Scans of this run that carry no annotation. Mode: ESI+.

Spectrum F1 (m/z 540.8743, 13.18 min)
pic 133.0067 / 5
pic 135.0204 / 6
pic 158.9837 / 6
pic 174.9760 / 5
pic 181.1002 / 6
pic 200.9771 / 100
pic 201.9848 / 5
pic 202.9855 / 5
pic 226.9787 / 17
pic 227.9847 / 5
pic 268.9126 / 6
pic 268.9704 / 6
pic 270.9989 / 6
pic 272.9486 / 6
pic 282.1795 / 6
pic 288.9530 / 7
pic 310.9696 / 10
pic 312.9971 / 6
pic 336.9746 / 9
pic 378.9511 / 10
pic 410.1753 / 5
pic 424.9458 / 6

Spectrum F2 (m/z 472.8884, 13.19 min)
pic 132.9815 / 16
pic 133.0090 / 11
pic 135.0181 / 14
pic 154.0370 / 14
pic 158.9834 / 19
pic 174.9769 / 21
pic 200.9779 / 100
pic 242.9648 / 12
pic 269.1150 / 12
pic 284.9445 / 17
pic 287.1020 / 12
pic 288.9496 / 17
pic 293.1634 / 13
pic 304.9510 / 13
pic 305.1769 / 11
pic 311.3374 / 14
pic 312.9232 / 13
pic 325.1587 / 20
pic 330.9045 / 13
pic 379.2637 / 16
pic 411.2724 / 18
pic 446.9644 / 14

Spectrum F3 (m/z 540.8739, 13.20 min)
pic 126.0824 / 6
pic 158.9879 / 10
pic 166.1066 / 5
pic 174.9556 / 5
pic 200.9771 / 100
pic 201.1463 / 5
pic 201.9837 / 6
pic 220.9554 / 5
pic 226.9785 / 26
pic 235.1581 / 5
pic 242.9574 / 6
pic 266.9506 / 6
pic 267.1471 / 5
pic 288.9513 / 6
pic 292.9390 / 6
pic 310.9623 / 7
pic 336.8980 / 5
pic 336.9644 / 6
pic 366.9241 / 6
pic 406.8969 / 5
pic 418.8997 / 7
pic 539.3236 / 5

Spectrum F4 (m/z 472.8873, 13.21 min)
pic 146.9520 / 15
pic 172.1109 / 20
pic 173.0993 / 20
pic 174.9724 / 18
pic 186.9100 / 20
pic 200.0976 / 14
pic 200.9769 / 100
pic 226.9767 / 37
pic 235.1642 / 18
pic 242.9525 / 17
pic 253.1361 / 17
pic 258.9704 / 16
pic 266.9646 / 19
pic 281.1308 / 18
pic 337.9802 / 18
pic 356.9096 / 20
pic 368.3589 / 15
pic 376.9148 / 14
pic 398.9111 / 15
pic 415.9151 / 18
pic 416.9020 / 18
pic 471.3307 / 20

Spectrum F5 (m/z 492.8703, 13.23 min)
pic 90.9750 / 12
pic 140.0716 / 13
pic 158.9630 / 25
pic 220.9366 / 100
pic 221.9319 / 19
pic 226.9524 / 12
pic 238.9474 / 21
pic 239.7766 / 11
pic 262.1396 / 11
pic 266.8585 / 13
pic 267.1479 / 12
pic 288.9226 / 60
pic 289.9181 / 12
pic 290.8473 / 12
pic 295.1566 / 11
pic 334.8672 / 12
pic 344.8832 / 13
pic 356.9129 / 13
pic 387.8562 / 11
pic 469.2643 / 13
pic 491.2881 / 13
pic 491.3206 / 14

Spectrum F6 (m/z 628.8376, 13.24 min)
pic 120.9674 / 8
pic 176.9439 / 10
pic 216.9189 / 9
pic 218.9255 / 9
pic 226.9502 / 17
pic 284.9280 / 8
pic 288.9223 / 100
pic 289.9196 / 7
pic 290.9186 / 12
pic 308.9634 / 12
pic 309.2888 / 8
pic 309.8665 / 8
pic 340.9326 / 8
pic 362.9312 / 15
pic 383.8804 / 8
pic 418.8679 / 8
pic 424.8798 / 9
pic 450.8292 / 8
pic 456.8623 / 10
pic 462.8540 / 8
pic 477.8653 / 8
pic 486.8122 / 8

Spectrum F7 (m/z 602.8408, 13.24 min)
pic 107.9650 / 15
pic 128.9554 / 14
pic 158.9648 / 35
pic 226.9529 / 29
pic 242.9395 / 15
pic 253.1032 / 13
pic 262.9258 / 100
pic 262.9683 / 16
pic 263.9287 / 15
pic 286.9134 / 12
pic 311.9193 / 15
pic 315.8860 / 13
pic 318.8789 / 14
pic 330.9106 / 14
pic 352.2286 / 13
pic 398.8922 / 16
pic 422.8680 / 14
pic 436.8428 / 15
pic 462.8542 / 20
pic 472.8191 / 15
pic 496.5691 / 14
pic 564.8032 / 19

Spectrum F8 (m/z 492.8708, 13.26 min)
pic 158.9685 / 11
pic 193.0767 / 13
pic 202.0442 / 13
pic 206.9248 / 14
pic 220.9378 / 100
pic 222.9400 / 11
pic 224.9264 / 11
pic 226.9456 / 11
pic 230.0592 / 16
pic 238.9518 / 12
pic 288.9247 / 38
pic 290.9259 / 11
pic 293.8968 / 16
pic 298.8991 / 12
pic 309.8671 / 13
pic 336.8701 / 12
pic 337.1660 / 14
pic 358.8751 / 14
pic 362.9053 / 12
pic 398.8611 / 13
pic 428.8360 / 12
pic 491.2316 / 12

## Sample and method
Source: Acropora yongei
Instrument: maXis
This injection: method: C18 UPLC, positive ESI, maXis Q-TOF; material: coral tissue extract; extract: 70% methanol
Title: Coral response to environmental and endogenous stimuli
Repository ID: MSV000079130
